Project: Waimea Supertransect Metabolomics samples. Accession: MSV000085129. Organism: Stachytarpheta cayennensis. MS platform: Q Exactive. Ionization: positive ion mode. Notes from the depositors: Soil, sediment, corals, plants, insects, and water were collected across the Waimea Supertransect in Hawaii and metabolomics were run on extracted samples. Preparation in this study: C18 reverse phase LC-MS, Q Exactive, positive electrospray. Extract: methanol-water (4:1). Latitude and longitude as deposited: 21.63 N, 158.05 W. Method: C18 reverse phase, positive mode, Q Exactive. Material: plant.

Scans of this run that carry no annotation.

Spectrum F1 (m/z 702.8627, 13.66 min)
90.9772   376 | 158.9641   499 | 226.9515   999 | 294.9390   43 | 362.9263   165 | 430.9139   34

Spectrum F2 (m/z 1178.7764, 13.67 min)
90.9771   280 | 139.8826   41 | 158.9642   535 | 197.0711   45 | 226.9517   999 | 362.9265   165 | 430.9152   150 | 673.2437   48

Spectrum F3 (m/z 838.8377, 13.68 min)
90.9772   307 | 158.9641   496 | 226.9515   999 | 294.9397   31 | 362.9262   216 | 430.9139   137

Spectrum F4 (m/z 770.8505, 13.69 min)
90.9772   380 | 158.9641   484 | 226.9515   999 | 294.9395   31 | 362.9260   179 | 430.9141   77

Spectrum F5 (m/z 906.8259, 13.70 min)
90.9772   308 | 158.9641   439 | 226.9515   999 | 294.9395   35 | 362.9260   173 | 430.9128   142

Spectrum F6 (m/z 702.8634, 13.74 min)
90.9772   413 | 158.9642   563 | 226.9515   999 | 294.9385   44 | 362.9264   174 | 430.9145   40

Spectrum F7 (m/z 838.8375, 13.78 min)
90.9772   321 | 158.9641   469 | 226.9515   999 | 294.9390   45 | 362.9261   200 | 430.9140   146

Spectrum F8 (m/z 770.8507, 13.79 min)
90.9772   388 | 158.9641   488 | 226.9515   999 | 294.9388   32 | 362.9262   202 | 430.9136   85

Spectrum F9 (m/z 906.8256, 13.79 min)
90.9771   280 | 158.9642   464 | 226.9515   999 | 294.9394   26 | 362.9258   176 | 430.9138   160 | 498.9025   36

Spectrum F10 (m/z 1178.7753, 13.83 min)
90.9772   286 | 158.9642   412 | 226.9515   999 | 362.9277   170 | 429.0785   44 | 430.9116   88 | 684.8950   48

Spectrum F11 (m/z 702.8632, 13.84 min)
90.9772   381 | 158.9642   510 | 226.9516   999 | 294.9391   37 | 362.9261   159 | 430.9142   44

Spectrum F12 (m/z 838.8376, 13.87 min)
90.9772   325 | 158.9641   471 | 226.9515   999 | 294.9384   44 | 362.9264   217 | 430.9141   159

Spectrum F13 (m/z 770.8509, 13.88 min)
90.9772   381 | 158.9641   477 | 226.9516   999 | 294.9387   32 | 362.9263   167 | 430.9138   73

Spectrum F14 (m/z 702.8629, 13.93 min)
90.9772   391 | 158.9641   528 | 226.9515   999 | 294.9386   43 | 362.9263   157 | 430.9143   40

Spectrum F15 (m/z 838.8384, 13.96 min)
90.9772   332 | 158.9641   492 | 226.9515   999 | 294.9398   36 | 362.9261   205 | 430.9132   162

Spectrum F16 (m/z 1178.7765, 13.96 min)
77.8798   37 | 90.9772   307 | 158.9643   367 | 226.9516   999 | 265.0023   42 | 362.9252   192 | 430.9129   176 | 498.9012   56 | 597.2798   50

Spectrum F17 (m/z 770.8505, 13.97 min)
90.9772   369 | 158.9641   486 | 226.9515   999 | 294.9392   34 | 362.9265   196 | 430.9133   86

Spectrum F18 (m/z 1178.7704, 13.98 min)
82.0846   38 | 90.9772   233 | 158.9641   416 | 226.9514   999 | 331.7974   41 | 362.9273   156 | 430.9143   174 | 441.7129   41 | 498.9016   51 | 1080.8975   47

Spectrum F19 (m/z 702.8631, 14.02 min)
90.9772   399 | 158.9641   538 | 226.9514   999 | 294.9386   43 | 362.9262   147 | 430.9132   35

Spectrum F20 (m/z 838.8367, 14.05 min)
90.9772   425 | 158.9641   628 | 226.9515   999 | 294.9402   35 | 362.9254   151 | 430.9145   101

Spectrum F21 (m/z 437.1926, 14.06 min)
77.9756   21 | 80.9486   48 | 81.0327   20 | 90.9772   283 | 96.9224   53 | 107.9672   58 | 127.0552   20 | 128.9827   20 | 134.9106   23 | 158.9639   26 | 159.1731   24 | 216.9248   30 | 220.9342   89 | 226.1189   23 | 270.0601   30 | 274.9429   26 | 405.1976   24 | 437.1930   999

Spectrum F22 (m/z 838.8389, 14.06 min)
90.9772   363 | 158.9641   520 | 226.9514   999 | 294.9384   44 | 362.9262   198 | 430.9136   134

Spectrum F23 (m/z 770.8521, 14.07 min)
90.9771   258 | 158.9640   282 | 220.9347   68 | 226.9514   999 | 282.9052   34 | 288.9221   89 | 294.9387   52 | 350.8927   75 | 362.9265   259 | 418.8799   44 | 430.9135   137 | 545.3821   28

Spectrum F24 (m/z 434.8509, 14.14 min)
90.9772   999 | 210.8938   21 | 220.9346   887 | 232.9283   55 | 288.9219   299

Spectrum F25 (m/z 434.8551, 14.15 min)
90.9772   999 | 220.9348   806 | 232.9279   70 | 264.8741   41 | 288.9221   320 | 294.8405   23 | 370.8268   20 | 409.8157   20

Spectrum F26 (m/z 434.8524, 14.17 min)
90.9772   999 | 128.9078   22 | 140.1133   24 | 214.9180   36 | 220.9346   834 | 232.9283   58 | 288.9218   263 | 321.8315   37 | 370.8342   28 | 388.8139   27
